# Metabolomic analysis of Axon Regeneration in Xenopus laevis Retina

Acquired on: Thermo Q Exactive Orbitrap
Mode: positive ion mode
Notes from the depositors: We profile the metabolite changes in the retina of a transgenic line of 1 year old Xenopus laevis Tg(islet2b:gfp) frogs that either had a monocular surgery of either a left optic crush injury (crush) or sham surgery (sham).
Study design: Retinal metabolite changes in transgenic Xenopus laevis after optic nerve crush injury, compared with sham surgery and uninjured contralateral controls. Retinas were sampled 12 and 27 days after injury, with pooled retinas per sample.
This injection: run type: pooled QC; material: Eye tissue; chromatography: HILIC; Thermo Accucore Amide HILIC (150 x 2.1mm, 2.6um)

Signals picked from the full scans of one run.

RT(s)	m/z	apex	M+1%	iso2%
781	296.2942	6.6e4	22	-
781	268.2113	6.6e4	-	-
781	118.1227	6.6e4	-	-
781	271.1510	6.2e4	-	-
781	371.0915	6.2e4	28	-
781	240.1801	6.1e4	-	-
781	349.1825	6.0e4	-	-
781	255.1562	5.9e4	15	-
781	127.1229	5.8e4	-	-
781	111.0918	5.2e4	-	-
781	119.1180	5.1e4	-	-
781	387.0863	4.9e4	29	-
781	116.1071	4.7e4	-	-
781	336.2737	4.7e4	21	-
781	493.3126	4.6e4	-	-
781	576.4095	4.4e4	-	-
781	173.0782	4.2e4	-	-
781	300.2011	4.1e4	-	-
781	222.1696	4.0e4	-	-
781	344.2272	3.8e4	-	-
781	312.2890	3.6e4	-	-
781	537.3388	3.5e4	-	-
781	193.1333	3.5e4	-	-
781	139.1228	3.5e4	-	-
781	250.2008	3.5e4	-	-
781	270.2786	3.5e4	-	-
784	83.0609	1.2e5	-	-
784	95.0607	5.6e4	-	-
784	79.9902	4.7e4	-	-
790	332.3304	5.6e5	24	3
790	146.1173	4.6e5	8	3
790	298.3098	4.6e5	20	2
790	144.9819	4.4e5	-	-
790	277.1135	3.9e5	16	-
790	113.1075	3.7e5	-	-
790	304.2992	3.7e5	23	2
790	256.2993	3.4e5	16	-
790	282.3149	3.3e5	21	6
790	132.1018	2.5e5	-	-
790	300.3254	2.2e5	19	-
790	217.1043	2.2e5	8	-
790	279.0836	2.1e5	20	12
790	313.1978	1.9e5	17	-
790	146.9801	1.9e5	-	-
790	203.1751	1.8e5	-	-
790	155.1442	1.7e5	-	-
790	215.1250	1.5e5	10	-
790	261.1303	1.4e5	-	-
790	337.1456	1.0e5	23	-
790	296.2941	1.0e5	20	-
790	371.0915	1.0e5	27	-
790	167.1540	9.7e4	-	-
790	118.1227	8.6e4	-	-
790	127.1229	8.4e4	-	-
790	271.1510	8.1e4	-	-
790	346.3097	7.9e4	25	-
790	255.1561	7.5e4	13	-
790	226.9510	7.5e4	-	-
790	116.1071	6.6e4	-	-
790	119.1179	6.6e4	-	-
790	160.1330	5.0e4	-	-
790	270.2786	5.0e4	-	-
790	318.2915	4.9e4	17	45
790	597.3387	4.8e4	32	-
790	312.2889	4.8e4	-	-
790	318.2785	4.6e4	29	30
790	302.2835	4.5e4	17	-
790	330.3148	4.4e4	27	-
790	280.2993	4.4e4	15	-
790	301.0746	4.3e4	-	-
790	150.1275	4.0e4	-	-
790	342.3359	4.0e4	21	-
790	641.3650	4.0e4	29	-
790	254.2837	3.9e4	-	-
790	365.1565	3.8e4	-	-
790	289.1405	3.7e4	-	-
790	342.1010	3.7e4	-	-
790	314.3046	3.7e4	-	-
790	259.1511	3.7e4	-	-
790	193.1810	3.7e4	-	-
790	348.3253	3.7e4	30	-
790	479.0947	3.6e4	31	-
790	409.1826	3.6e4	-	-
790	449.2864	3.5e4	25	-
790	341.2655	3.5e4	-	-
791	105.1106	4.2e5	4	-
791	102.1280	3.4e5	-	-
791	88.1125	3.3e5	5	-
791	87.1002	7.5e4	-	-
791	103.0950	5.4e4	-	-
794	144.9819	2.9e5	-	-
798	182.1899	3.2e5	-	-
798	196.2056	2.9e5	-	-
798	144.9819	2.9e5	-	-
799	86.0968	5.4e5	-	-
799	102.1279	3.8e5	-	-
801	353.1445	6.0e5	26	3
801	132.1016	5.5e5	7	5
801	304.2990	4.8e5	21	-
801	282.3146	4.6e5	15	6
801	256.2991	4.5e5	17	-
801	331.2082	4.1e5	15	-
801	155.1441	3.3e5	-	-
801	279.0838	3.1e5	18	13
801	300.3251	3.0e5	19	-
801	203.1749	3.0e5	10	-
801	217.1041	2.9e5	8	-
801	125.1072	2.2e5	-	-
801	215.1249	2.0e5	9	-
801	305.1562	2.0e5	13	-
801	167.1539	1.9e5	9	-
801	261.1302	1.8e5	10	-
801	360.3615	1.7e5	31	-
801	127.1228	1.6e5	-	-
801	118.1226	1.5e5	-	-
801	371.0912	1.5e5	24	8
801	296.2938	1.4e5	19	-
801	116.1070	1.3e5	-	-
801	153.1383	1.3e5	-	-
801	349.1824	1.3e5	-	-
801	119.1179	1.2e5	-	-
801	387.0861	1.1e5	28	-
801	346.3095	1.0e5	23	-
801	271.1509	9.9e4	12	-
801	226.9508	9.9e4	-	-
801	160.1328	9.6e4	-	-
801	301.0743	8.7e4	-	-
801	312.2886	7.8e4	-	-
801	270.2783	7.4e4	-	-
801	155.1539	7.2e4	-	-
801	255.1559	7.0e4	-	-
801	141.1383	6.7e4	-	-
801	495.0893	6.7e4	30	-
801	150.1274	6.6e4	-	-
801	278.0663	6.5e4	-	-
801	169.1597	6.5e4	-	-
801	136.1118	6.4e4	-	-
801	641.3644	6.2e4	35	-
801	330.3144	6.1e4	-	-
801	147.1205	6.0e4	-	-
801	365.1561	6.0e4	19	-
801	405.0522	6.0e4	24	-
801	553.3121	6.0e4	27	-
801	597.3381	6.0e4	34	-
801	173.0781	5.8e4	-	-
801	254.2834	5.6e4	-	-
801	318.2782	5.6e4	-	-
801	289.1402	5.5e4	-	-
801	202.1797	5.4e4	-	-
801	302.2833	5.3e4	-	-
801	318.2913	5.3e4	-	-
801	145.9852	5.1e4	-	-
801	193.1808	5.1e4	-	-
801	342.3357	5.1e4	-	-
801	280.2990	5.1e4	-	-
801	479.0943	5.0e4	-	-
801	348.3251	5.0e4	-	-
801	118.0863	4.9e4	-	-
801	314.3043	4.8e4	-	-
801	158.1536	4.8e4	-	-
801	321.1300	4.6e4	-	-
801	122.0963	4.6e4	-	-
801	144.1380	4.6e4	-	-
801	329.1925	4.6e4	-	-
801	116.1434	4.6e4	-	-
801	188.1640	4.4e4	-	-
801	157.1697	4.4e4	-	-
801	172.1691	4.4e4	-	-
801	174.1484	4.2e4	-	-
801	511.0844	4.2e4	31	-
801	205.1906	4.2e4	-	-
801	233.0779	4.2e4	-	-
801	158.9637	4.1e4	-	-
801	245.1353	4.0e4	-	-
801	259.1509	3.9e4	-	-
801	685.3906	3.8e4	-	-
801	228.2680	3.7e4	-	-
801	320.2938	3.7e4	-	-
801	126.1276	3.7e4	-	-
801	120.0807	3.6e4	-	-
801	186.1848	3.5e4	-	-
801	129.1385	3.5e4	-	-
802	102.0916	4.2e5	-	-
802	251.1847	2.7e5	12	-
802	111.0918	1.5e5	-	-
802	114.1278	1.3e5	9	-
802	222.1695	6.7e4	-	-
802	100.1123	6.1e4	-	-
802	309.2263	4.9e4	15	-
803	296.2424	5.3e5	14	-
803	130.1589	3.9e5	8	-
803	196.2056	3.8e5	14	-
803	182.1900	3.6e5	13	-
803	240.1799	2.7e5	10	-
803	308.2424	2.7e5	16	-
803	326.2529	1.8e5	-	-
803	336.2735	1.8e5	16	-
803	268.2112	1.6e5	13	-
803	284.2060	1.4e5	14	-
803	344.2271	1.4e5	15	-
803	300.2010	1.4e5	13	-
803	88.1125	1.3e5	-	-
803	354.2841	1.3e5	16	-
803	193.1332	1.2e5	12	-
803	388.2531	1.2e5	22	-
803	256.1748	1.0e5	11	-
803	83.0609	1.0e5	-	-
803	557.1782	1.0e5	39	9
803	328.2321	9.4e4	13	-
803	350.1659	9.0e4	24	-
803	393.2085	8.7e4	-	-
803	250.2007	7.2e4	10	-
803	212.1488	6.9e4	-	-
803	602.2359	6.6e4	42	-
803	195.1223	6.5e4	-	-
803	294.2268	6.3e4	14	-
803	277.0770	6.2e4	17	-
803	322.1347	5.7e4	19	-
803	350.3256	5.7e4	27	-
803	291.2158	5.5e4	13	-
803	278.2319	5.2e4	-	-
803	372.2583	5.0e4	22	-
803	444.3309	4.7e4	-	-
803	254.1955	4.4e4	-	-
803	752.5140	4.4e4	-	-
803	665.4650	4.3e4	-	-
803	408.2440	4.3e4	29	-
803	364.3411	4.2e4	22	-
803	391.1923	4.1e4	30	-
803	520.3317	3.9e4	28	-
803	282.2268	3.8e4	-	-
803	389.1767	3.7e4	-	-
803	516.3884	3.6e4	32	-
803	472.3622	3.5e4	37	-
804	533.3866	5.3e4	-	-
804	380.2128	4.4e4	-	-
808	182.1900	2.8e5	-	-
809	576.4093	1.8e5	39	6
809	620.4355	1.7e5	35	8
809	532.3832	1.5e5	-	-
809	664.4615	1.2e5	-	-
809	488.3570	1.0e5	-	-
809	432.2794	9.3e4	22	-
809	474.2910	8.7e4	30	-
809	460.2752	8.4e4	30	-
809	708.4878	8.3e4	50	-
809	476.3055	6.7e4	21	-
809	366.2842	3.7e4	-	-
810	437.2347	5.5e4	26	-
810	481.2608	3.5e4	-	-
810	146.9800	5.6e5	-	-
810	146.1173	4.8e5	7	-
811	139.1227	1.5e5	-	-
811	97.0763	3.5e4	-	-
812	102.0916	5.1e5	-	-
817	88.1125	3.9e5	-	-
817	105.0425	2.2e5	-	-
817	103.0950	6.0e4	-	-
819	205.1907	4.6e4	-	-
820	132.1017	4.3e5	7	4
820	298.3097	4.3e5	19	2
820	282.3148	3.2e5	20	-
820	304.2991	2.9e5	-	-
820	203.1750	2.7e5	9	-
820	256.2992	2.5e5	16	-
820	155.1442	2.3e5	-	-
820	300.3254	2.2e5	22	-
820	279.0835	2.0e5	19	-
820	167.1540	1.1e5	-	-
820	118.1227	1.1e5	7	-
820	296.2941	1.0e5	20	-
820	116.1071	9.8e4	-	-
820	127.1229	9.8e4	-	-
820	119.1179	9.7e4	-	-
820	160.1329	7.5e4	-	-
820	226.9510	6.9e4	-	-
820	597.3387	5.6e4	36	-
820	365.1564	5.4e4	-	-
820	312.2889	5.2e4	20	-
820	641.3647	5.2e4	-	-
820	150.1275	5.1e4	-	-
820	409.1825	4.9e4	-	-
820	301.0745	4.7e4	24	-
820	553.3125	4.6e4	29	-
820	270.2785	4.4e4	-	-
820	318.2784	4.3e4	28	22
820	289.1405	4.2e4	-	-
820	342.3359	4.1e4	21	-
820	169.1598	4.0e4	-	-
820	330.3147	3.9e4	-	-
820	254.2836	3.9e4	-	-
820	193.1810	3.9e4	-	-
820	453.2086	3.8e4	-	-
820	302.2835	3.8e4	-	-
820	280.2993	3.8e4	-	-
820	136.1119	3.7e4	-	-
820	321.1302	3.6e4	-	-
820	348.3252	3.5e4	28	-
824	88.1125	5.3e5	8	-
824	102.1280	5.2e5	6	7
824	105.0425	3.7e5	-	-
824	75.1003	2.3e5	-	-
824	123.0791	5.0e4	-	-
824	81.0452	3.9e4	-	-
825	95.0607	9.1e4	-	-
825	100.1124	6.0e4	-	-
825	105.1042	5.8e4	-	-
825	97.0763	4.6e4	-	-
825	101.1076	4.6e4	-	-
827	298.3097	3.3e5	-	-
827	304.2991	2.5e5	21	-
827	337.1456	8.2e4	22	-
827	116.1071	6.1e4	-	-
827	346.3096	5.8e4	-	-
827	283.3182	4.7e4	22	-
827	641.3647	4.7e4	-	-
827	365.1564	4.4e4	-	-
827	449.2863	3.9e4	22	-
827	342.1011	3.7e4	-	-
827	270.2785	3.7e4	-	-
827	341.2654	3.7e4	-	-
827	318.2914	3.5e4	-	-
828	146.1173	4.7e5	7	-
828	132.1017	3.5e5	-	-
828	217.1042	2.8e5	8	-
828	256.2992	2.2e5	18	-
828	313.1977	1.9e5	16	-
828	215.1250	1.7e5	10	-
828	300.3254	1.6e5	19	-
828	261.1303	1.6e5	-	-
828	271.1509	8.3e4	13	-
828	226.9510	6.9e4	-	-
828	255.1561	6.7e4	15	-
828	160.1329	5.6e4	-	-
828	301.0745	5.3e4	-	-
828	597.3386	4.9e4	-	-
828	312.2889	4.4e4	-	-
828	289.1404	4.3e4	-	-
828	409.1824	4.2e4	18	-
828	79.9902	4.1e4	-	-
828	259.1510	3.6e4	-	-
828	245.1354	3.5e4	-	-
831	537.3387	8.0e4	-	-
832	113.1074	4.0e5	-	-
832	130.1589	3.2e5	-	-
832	296.2425	3.1e5	16	-
832	182.1900	3.0e5	13	-
832	240.1800	1.9e5	12	-
832	325.1537	1.5e5	-	-
832	251.1847	1.4e5	14	-
832	268.2112	1.2e5	-	-
832	212.1488	5.3e4	-	-
832	250.2007	5.2e4	-	-
832	222.1695	4.8e4	-	-
832	195.1224	4.1e4	-	-
832	350.3257	4.0e4	20	-
832	294.2268	3.9e4	-	-
832	278.2320	3.7e4	-	-
836	86.0969	3.4e5	-	-
841	308.2424	2.0e5	-	-
844	326.2529	1.5e5	-	-
845	309.2263	4.4e4	-	-
847	100.1124	8.0e4	-	-
847	97.0763	5.6e4	-	-
848	132.1017	4.7e5	-	-
848	125.1073	4.4e5	7	-
848	111.0918	4.0e5	-	-
848	139.1227	2.8e5	-	-
848	203.1750	2.1e5	10	-
848	141.1384	1.6e5	-	-
848	300.3254	1.6e5	19	-
848	114.1278	1.2e5	-	-
848	118.1227	1.1e5	-	-
848	193.1332	1.1e5	-	-
848	116.1071	1.0e5	-	-
848	256.1748	9.1e4	-	-
848	119.1179	8.8e4	-	-
848	145.9853	8.4e4	-	-
848	296.2941	7.9e4	-	-
848	183.1620	7.5e4	-	-
848	299.3131	6.2e4	-	-
848	118.0863	5.0e4	-	-
848	270.2786	4.3e4	-	-
848	283.3182	4.3e4	-	-
848	277.0771	4.2e4	-	-
848	291.2158	4.2e4	-	-
848	202.1797	4.1e4	-	-
848	453.2085	4.0e4	-	-
848	257.3026	3.8e4	-	-
848	144.1381	3.6e4	-	-
848	233.0781	3.5e4	-	-
851	94.0655	3.5e4	-	-
853	102.0915	5.7e5	12	-
853	300.2010	1.3e5	-	-
853	389.1767	1.3e5	30	-
853	336.2736	1.1e5	-	-
853	328.2321	1.0e5	14	-
853	354.2841	1.0e5	19	-
853	602.2360	8.4e4	38	-
853	350.1660	8.2e4	25	13
